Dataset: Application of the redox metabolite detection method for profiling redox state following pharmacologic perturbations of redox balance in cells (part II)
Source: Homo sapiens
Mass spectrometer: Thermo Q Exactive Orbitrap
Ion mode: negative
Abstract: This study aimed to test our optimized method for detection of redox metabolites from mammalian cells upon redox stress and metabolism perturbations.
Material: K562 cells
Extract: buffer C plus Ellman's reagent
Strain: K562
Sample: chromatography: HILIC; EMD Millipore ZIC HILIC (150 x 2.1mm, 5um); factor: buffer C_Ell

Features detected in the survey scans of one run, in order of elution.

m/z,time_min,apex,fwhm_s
344.027,2.10,1.9e5,5
134.895,2.10,1.7e5,11
287.086,2.10,1.5e5,5
340.204,2.10,1.0e5,7
233.093,2.10,9.5e4,5
592.108,2.10,9.2e4,4
528.295,2.10,8.5e4,17
462.299,2.10,7.4e4,9
297.244,2.10,7.3e4,34
369.313,2.10,7.2e4,4
371.067,2.10,7.1e4,11
558.334,2.10,6.8e4,9
311.097,2.10,6.3e4,9
395.258,2.10,6.3e4,6
258.008,2.12,2.3e5,7
277.018,2.12,9.6e4,5
214.018,2.13,7.8e5,9
255.984,2.13,6.3e5,7
197.997,2.13,5.4e5,6
393.982,2.13,3.1e5,7
257.981,2.13,3.0e5,9
514.285,2.13,2.8e5,10
842.562,2.13,2.4e5,19
743.546,2.13,1.7e5,13
143.071,2.13,1.4e5,11
185.119,2.13,1.3e5,11
261.946,2.13,1.3e5,6
239.060,2.13,1.2e5,9
226.181,2.13,1.2e5,9
289.932,2.13,1.1e5,5
223.028,2.13,1.1e5,20
259.948,2.13,1.0e5,11
220.147,2.13,8.6e4,9
292.192,2.13,8.6e4,9
437.269,2.13,7.5e4,6
277.156,2.13,7.3e4,6
327.181,2.13,7.1e4,6
253.145,2.13,6.7e4,9
337.331,2.13,6.5e4,4
370.108,2.13,6.5e4,6
449.327,2.13,6.4e4,9
457.054,2.13,6.1e4,9
195.030,2.17,5.7e5,9
778.565,2.17,2.3e5,28
868.576,2.17,2.2e5,15
807.600,2.17,1.7e5,15
159.103,2.17,1.6e5,11
173.118,2.17,1.2e5,9
752.551,2.17,1.0e5,9
116.960,2.17,9.3e4,9
243.172,2.17,9.3e4,7
228.161,2.17,9.2e4,6
101.024,2.17,9.0e4,9
250.018,2.17,8.2e4,9
674.489,2.17,7.8e4,16
780.581,2.17,6.9e4,30
334.017,2.17,6.9e4,11
294.008,2.17,6.9e4,6
312.055,2.19,1.1e6,9
268.065,2.19,3.4e5,8
238.128,2.19,1.3e5,14
238.067,2.19,1.3e5,6
171.103,2.20,6.5e5,17
295.898,2.20,4.2e5,6
291.921,2.20,3.7e5,6
289.923,2.20,2.8e5,5
170.028,2.20,2.2e5,9
215.083,2.20,1.8e5,9
297.896,2.20,1.5e5,6
117.929,2.20,1.5e5,56
105.046,2.20,1.5e5,11
294.179,2.20,1.2e5,11
145.087,2.20,1.2e5,11
250.145,2.20,1.1e5,14
231.124,2.20,1.1e5,6
143.916,2.20,9.9e4,13
247.930,2.20,9.8e4,5
281.561,2.20,9.2e4,4
513.994,2.20,7.9e4,8
245.933,2.20,7.2e4,5
235.134,2.20,6.9e4,14
267.233,2.20,6.7e4,6
319.076,2.20,6.4e4,6
261.492,2.20,6.3e4,9
238.109,2.20,6.3e4,15
344.036,2.22,8.8e4,12
269.140,2.22,7.3e4,6
237.125,2.24,1.2e6,20
350.119,2.24,9.9e5,5
174.056,2.24,4.1e5,17
372.157,2.24,3.9e5,7
464.302,2.24,3.6e5,6
557.082,2.24,3.6e5,4
169.098,2.24,2.8e5,88
185.987,2.24,2.7e5,13
157.087,2.24,2.4e5,17
275.964,2.24,2.3e5,11
179.035,2.24,2.1e5,9
349.087,2.24,2.0e5,13
154.087,2.24,1.8e5,15
